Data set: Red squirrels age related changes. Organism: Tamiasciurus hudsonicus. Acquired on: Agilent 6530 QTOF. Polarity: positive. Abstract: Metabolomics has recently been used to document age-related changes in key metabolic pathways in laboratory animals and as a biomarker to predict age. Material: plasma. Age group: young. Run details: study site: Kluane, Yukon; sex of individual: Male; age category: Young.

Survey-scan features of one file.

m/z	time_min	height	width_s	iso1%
546.284	21.87	9.8e3	2	66
795.957	21.87	8.2e3	3	86
545.284	21.87	7.4e3	2	47
104.107	21.87	6.9e3	4	-
288.626	21.87	6.4e3	4	-
556.280	21.87	5.8e3	4	-
548.289	21.87	5.6e3	3	55
286.125	21.87	5.5e3	4	-
798.963	21.87	5.3e3	3	51
577.393	21.87	4.8e3	3	24
557.281	21.87	3.5e3	4	52
459.745	21.87	3.5e3	4	-
277.621	21.87	3.3e3	3	-
902.522	21.87	3.0e3	2	-
270.650	21.87	3.0e3	4	-
547.786	21.87	2.8e3	3	-
613.248	21.87	2.5e3	4	61
804.940	21.87	2.4e3	3	90
500.306	21.87	2.3e3	5	-
400.379	21.87	2.3e3	3	-
504.307	21.88	8.9e3	4	-
602.276	21.88	6.9e3	5	54
544.781	21.88	3.8e3	3	-
574.255	21.88	3.1e3	6	-
260.639	21.88	2.7e3	4	-
823.408	21.88	9.5e3	3	37
525.798	21.89	3.5e3	3	45
621.418	21.89	2.8e3	4	41
142.985	21.89	2.6e3	7	-
467.743	21.90	1.1e4	3	54
498.260	21.90	1.0e4	3	31
428.373	21.90	9.2e3	4	-
940.496	21.90	5.2e3	3	55
205.194	21.90	2.7e3	3	-
476.731	21.90	2.4e3	3	-
475.727	21.90	2.3e3	3	-
331.260	21.91	3.9e3	3	-
425.219	21.91	3.8e3	3	-
656.844	21.91	2.2e3	3	-
211.027	21.92	1.4e4	3	-
209.085	21.92	1.3e4	4	-
193.016	21.92	1.1e4	3	-
476.163	21.92	1.0e4	4	-
795.371	21.92	1.0e4	3	-
361.213	21.92	7.5e3	3	-
801.388	21.92	7.1e3	2	43
423.182	21.92	6.7e3	3	-
120.995	21.92	6.4e3	3	-
587.293	21.92	5.6e3	2	54
474.162	21.92	5.3e3	3	-
813.345	21.92	4.8e3	3	-
464.155	21.92	4.4e3	4	-
289.183	21.92	4.3e3	3	-
697.431	21.92	4.1e3	3	48
398.692	21.92	3.7e3	3	-
229.598	21.92	3.7e3	4	-
435.133	21.92	3.2e3	4	-
237.149	21.92	3.2e3	4	-
811.342	21.92	2.8e3	3	-
410.260	21.92	2.8e3	4	-
209.591	21.92	2.5e3	3	-
433.134	21.92	2.4e3	4	-
797.375	21.92	2.2e3	3	-
298.256	21.92	2.2e3	4	-
817.351	21.92	2.1e3	3	-
815.350	21.92	2.1e3	3	-
644.843	21.92	2.1e3	2	94
371.294	21.93	1.2e4	4	26
455.743	21.93	7.6e3	4	23
751.442	21.93	4.4e3	3	54
456.251	21.93	4.1e3	3	-
916.496	21.93	3.7e3	4	54
333.242	21.93	7.5e3	3	25
389.304	21.93	6.7e3	3	34
267.141	21.93	5.9e3	4	26
322.245	21.93	4.3e3	7	-
719.415	21.93	2.2e3	3	-
323.249	21.93	2.2e3	7	-
255.232	21.93	2.2e3	6	-
452.282	21.93	2.2e3	3	-
295.224	21.94	4.3e3	4	-
275.625	21.94	3.4e3	5	-
609.337	21.94	2.6e3	3	-
305.245	21.95	7.3e3	6	27
289.249	21.95	4.4e3	8	-
455.281	21.95	4.0e3	5	-
431.315	21.96	1.3e4	3	33
297.241	21.96	9.4e3	7	-
453.299	21.96	7.3e3	5	-
126.986	21.96	5.0e3	4	-
368.273	21.96	3.2e3	3	-
228.232	21.96	2.8e3	3	-
351.253	21.96	2.8e3	4	-
143.029	21.96	2.3e3	7	-
457.293	21.97	5.6e3	5	36
279.230	21.97	4.1e3	5	-
140.961	21.97	3.9e3	13	-
416.373	21.97	2.9e3	6	-
327.239	21.97	2.9e3	6	-
277.214	21.97	2.8e3	3	-
443.307	21.98	4.9e3	4	-
283.230	21.98	7.1e3	2	-
600.280	21.99	8.4e3	3	34
104.107	21.99	5.5e3	7	-
594.265	21.99	3.0e3	5	39
604.292	22.00	8.7e3	4	43
270.279	22.00	6.0e3	3	-
558.294	22.00	5.8e3	4	-
610.306	22.00	5.6e3	3	32
287.133	22.00	5.1e3	4	-
830.959	22.00	2.6e3	4	74
827.956	22.00	2.2e3	3	103
547.302	22.01	8.8e3	2	51
548.799	22.01	8.4e3	3	98
546.796	22.01	5.6e3	3	-
573.307	22.01	4.2e3	4	69
184.073	22.01	4.1e3	4	-
806.960	22.01	3.7e3	3	84
271.659	22.01	3.7e3	4	50
240.100	22.01	3.5e3	5	-
502.329	22.01	3.5e3	2	-
832.968	22.01	3.0e3	3	-
281.645	22.01	2.8e3	4	-
803.484	22.01	2.7e3	2	-
806.464	22.01	2.1e3	2	-
289.632	22.02	1.0e4	4	43
810.974	22.02	6.1e3	3	89
813.981	22.02	5.1e3	3	103
559.301	22.02	4.2e3	4	-
487.324	22.02	4.1e3	5	38
779.969	22.02	3.6e3	3	71
622.268	22.02	2.7e3	5	-
559.795	22.02	2.2e3	3	-
819.963	22.02	2.1e3	3	89
551.810	22.03	9.8e3	3	43
560.296	22.03	6.2e3	3	54
997.618	22.03	5.1e3	3	47
529.291	22.03	3.7e3	3	59
290.634	22.03	2.9e3	5	57
822.972	22.03	2.8e3	3	59
782.978	22.03	2.6e3	2	88
342.262	22.03	2.5e3	4	-
825.983	22.03	2.1e3	3	103
564.305	22.03	2.1e3	4	-
518.317	22.03	8.7e3	2	-
300.634	22.03	8.6e3	4	38
532.312	22.03	5.3e3	2	-
530.290	22.03	4.6e3	3	62
531.334	22.03	3.7e3	4	-
541.295	22.03	3.6e3	3	-
269.627	22.03	3.1e3	4	-
532.805	22.03	3.1e3	3	-
375.251	22.03	2.8e3	4	-
518.790	22.03	2.7e3	4	-
528.293	22.03	2.5e3	4	-
792.473	22.03	2.5e3	3	64
258.624	22.04	6.3e3	3	-
501.285	22.04	6.0e3	4	-
563.312	22.04	5.5e3	3	72
299.634	22.04	4.0e3	4	-
301.633	22.04	3.8e3	4	-
572.300	22.04	3.1e3	3	-
299.132	22.04	2.4e3	3	-
590.323	22.05	1.3e4	4	34
343.196	22.05	8.4e3	4	22
303.646	22.05	5.1e3	3	39
628.291	22.05	2.8e3	4	-
624.279	22.05	2.7e3	3	35
524.277	22.06	1.3e4	3	30
454.330	22.06	5.2e3	4	-
380.335	22.06	3.2e3	6	-
380.259	22.06	2.5e3	6	-
404.255	22.06	2.1e3	5	-
270.624	22.07	6.7e3	3	38
371.258	22.07	3.6e3	4	-
309.222	22.07	3.1e3	6	-
282.625	22.07	2.6e3	3	-
145.955	22.08	1.1e4	39	-
508.340	22.08	6.6e3	4	33
116.986	22.08	6.6e3	52	-
331.232	22.08	3.8e3	4	-
143.031	22.08	2.5e3	6	-
140.994	22.08	9.2e3	36	-
275.165	22.08	6.3e3	2	-
142.988	22.08	3.5e3	11	-
239.150	22.08	3.1e3	5	-
283.257	22.08	3.0e3	4	-
168.983	22.08	2.6e3	53	-
172.974	22.08	2.4e3	7	-
335.248	22.08	2.4e3	4	-
424.364	22.09	1.1e4	5	31
99.969	22.09	9.1e3	40	-
253.182	22.09	7.0e3	3	-
297.243	22.09	6.6e3	4	-
407.337	22.09	6.4e3	5	29
398.362	22.09	5.5e3	3	-
245.161	22.09	4.1e3	3	-
101.965	22.09	3.4e3	30	-
363.302	22.09	3.1e3	3	-
283.178	22.09	2.9e3	3	-
459.318	22.09	2.8e3	2	-
223.148	22.09	2.5e3	3	-
535.327	22.09	2.4e3	4	-
98.963	22.09	2.2e3	6	-
451.363	22.10	9.6e3	3	33
299.259	22.10	9.2e3	3	33
422.305	22.10	3.3e3	2	-
415.296	22.10	2.1e3	4	-
104.108	22.11	7.7e3	3	-
604.294	22.11	6.7e3	3	55
534.354	22.11	2.1e3	5	-
801.987	22.12	1.4e4	3	87
287.634	22.12	1.2e4	3	37
289.633	22.12	1.1e4	3	34
546.798	22.12	7.4e3	4	-
559.298	22.12	5.9e3	5	-
287.133	22.12	5.6e3	3	-
495.389	22.12	5.3e3	4	-
623.440	22.12	4.4e3	2	35
271.659	22.12	3.0e3	3	-
290.631	22.12	2.7e3	7	-
832.966	22.12	2.5e3	5	-
807.965	22.13	1.2e4	3	80
806.965	22.13	7.2e3	3	78
547.799	22.13	7.0e3	3	-
813.983	22.13	3.7e3	5	91
818.962	22.13	3.4e3	5	79
806.461	22.13	3.3e3	3	-
810.977	22.13	1.3e4	4	94
819.964	22.13	5.5e3	4	83
563.311	22.15	5.7e3	5	75
822.976	22.15	5.3e3	5	87
831.963	22.15	2.3e3	4	-
590.321	22.16	1.2e4	5	38
560.299	22.16	8.3e3	5	59
283.263	22.16	7.8e3	10	-
556.443	22.16	6.1e3	6	36
563.320	22.16	5.9e3	5	41
559.800	22.16	2.4e3	7	-
558.795	22.16	2.4e3	6	-
801.976	22.17	5.3e3	3	93
955.578	22.17	4.9e3	3	55
303.646	22.17	2.3e3	6	-
605.422	22.18	8.0e3	4	37
377.237	22.18	5.1e3	4	-
979.578	22.18	4.7e3	3	70
530.792	22.18	4.2e3	4	-
600.466	22.18	3.3e3	5	34
399.354	22.18	2.1e3	4	-
995.613	22.18	9.7e3	4	53
536.300	22.18	9.3e3	4	49
786.976	22.18	9.0e3	4	87
789.978	22.18	6.5e3	3	-
399.220	22.18	5.7e3	3	-
537.299	22.18	5.1e3	4	-
258.623	22.18	5.0e3	5	-
184.073	22.18	3.9e3	4	-
795.964	22.18	3.4e3	4	87
537.794	22.18	3.3e3	4	-
649.449	22.18	3.1e3	5	44
270.625	22.18	3.1e3	4	-
534.800	22.18	2.6e3	5	-
794.961	22.18	2.3e3	4	74
777.976	22.19	8.1e3	3	78
774.977	22.19	7.3e3	3	95
297.149	22.19	6.0e3	5	-
506.294	22.19	5.8e3	3	48
765.975	22.19	5.6e3	2	-
762.977	22.19	4.8e3	2	86
535.312	22.19	4.5e3	6	-
524.798	22.19	3.9e3	2	-
538.298	22.19	3.7e3	3	-
525.792	22.19	2.2e3	3	-
276.633	22.20	7.3e3	4	30
240.101	22.20	5.9e3	4	-
535.303	22.20	5.0e3	4	71
580.298	22.20	4.6e3	4	-
275.634	22.20	4.2e3	4	36
277.632	22.20	3.1e3	3	-
784.469	22.20	2.7e3	2	-
419.278	22.20	2.2e3	3	-
454.294	22.21	1.2e4	3	32
463.303	22.21	6.8e3	5	-
576.277	22.21	3.8e3	5	48
868.564	22.21	3.2e3	3	55
586.308	22.21	3.0e3	4	32
533.316	22.21	2.1e3	3	-
373.236	22.22	4.8e3	4	-
476.283	22.22	3.9e3	4	-
273.648	22.22	3.5e3	5	-
216.094	22.22	3.0e3	3	-
507.329	22.23	9.9e3	4	-
410.258	22.23	9.6e3	3	27
807.440	22.23	5.0e3	2	-
480.341	22.23	4.5e3	4	43
600.279	22.23	4.3e3	3	-
610.307	22.23	3.1e3	5	-
297.241	22.23	4.2e3	5	-
300.638	22.23	2.7e3	3	-
128.987	22.23	2.3e3	6	-
551.355	22.24	1.1e4	3	-
101.965	22.24	4.1e3	6	-
385.159	22.24	4.0e3	2	-
140.962	22.24	3.4e3	5	-
158.998	22.24	3.2e3	6	-
301.641	22.24	3.1e3	4	-
110.009	22.24	2.8e3	6	-
882.581	22.24	2.8e3	4	66
333.249	22.24	2.3e3	3	-
145.955	22.25	1.3e4	6	9
99.969	22.25	1.1e4	6	-
292.656	22.25	1.0e4	3	-
305.246	22.25	6.6e3	5	-
116.986	22.25	5.2e3	6	-
331.228	22.25	4.9e3	3	-
437.304	22.25	4.8e3	2	-
309.236	22.25	4.7e3	4	-
126.985	22.25	4.2e3	5	-
142.990	22.25	3.8e3	6	-
634.451	22.25	2.9e3	4	-
350.301	22.25	2.5e3	3	-
174.959	22.25	2.2e3	4	-
595.382	22.26	1.0e4	4	39
140.995	22.26	9.0e3	6	-
382.294	22.26	6.6e3	2	-
329.245	22.26	5.9e3	3	-
504.311	22.26	5.6e3	3	-
403.220	22.26	5.2e3	3	-
167.013	22.26	5.0e3	5	-
529.353	22.26	5.0e3	2	-
202.112	22.26	4.3e3	3	-
182.983	22.26	3.6e3	6	-
168.983	22.26	3.4e3	6	-
634.455	22.26	3.0e3	4	-
485.327	22.26	2.9e3	4	-
129.980	22.26	2.6e3	6	-
510.354	22.26	2.5e3	3	-
97.969	22.26	2.3e3	6	-
639.409	22.27	8.6e3	3	43
683.435	22.27	7.1e3	4	36
329.178	22.27	4.9e3	3	-
299.258	22.27	4.3e3	4	-
417.331	22.27	3.7e3	3	-
678.479	22.27	2.9e3	3	41
580.295	22.28	7.8e3	2	-
449.778	22.28	5.2e3	2	46
727.463	22.28	5.1e3	4	43
295.645	22.28	2.9e3	7	-
275.634	22.29	8.8e3	2	31
277.633	22.29	8.6e3	7	-
523.801	22.29	7.6e3	5	-
298.146	22.29	6.1e3	7	30
599.438	22.29	5.5e3	2	-
526.804	22.29	4.7e3	2	-
598.267	22.29	4.4e3	7	-
296.148	22.29	4.3e3	3	-
275.134	22.29	3.4e3	4	-
775.475	22.29	2.9e3	2	-
479.323	22.29	2.7e3	5	-
815.513	22.29	2.3e3	6	-
782.960	22.29	2.2e3	2	97
770.966	22.29	7.7e3	4	-
770.464	22.29	4.6e3	5	-
478.328	22.30	7.6e3	4	-
562.332	22.33	3.5e3	6	-
989.627	22.33	2.6e3	3	96
775.985	22.34	9.5e3	3	96
971.609	22.34	6.2e3	3	63
606.353	22.34	5.9e3	3	46
784.971	22.34	4.5e3	3	71
997.635	22.34	4.1e3	4	52
255.214	22.34	3.1e3	2	-
787.984	22.34	1.1e4	3	53
528.821	22.34	7.4e3	6	-
417.754	22.34	7.4e3	4	52
975.639	22.34	7.3e3	3	54
537.306	22.34	6.8e3	3	43
650.381	22.34	6.7e3	2	51
694.406	22.34	5.4e3	3	52
796.969	22.34	5.4e3	4	70
778.990	22.34	4.9e3	3	77
538.308	22.34	4.0e3	3	-
439.190	22.34	3.5e3	3	-
301.218	22.34	3.5e3	5	-
536.306	22.34	3.3e3	5	51
468.352	22.34	3.3e3	3	-
783.969	22.34	2.7e3	3	82
508.330	22.34	2.6e3	4	-
795.971	22.34	2.5e3	3	-
507.814	22.34	2.1e3	5	-
743.386	22.35	1.2e4	3	48
787.413	22.35	6.1e3	3	-
502.300	22.35	5.7e3	2	49
790.993	22.35	5.6e3	3	87
277.136	22.35	4.6e3	7	-
738.433	22.35	3.7e3	3	-
800.986	22.35	3.5e3	3	96
550.803	22.35	3.4e3	4	-
782.463	22.35	2.7e3	4	69
549.326	22.36	9.5e3	4	-
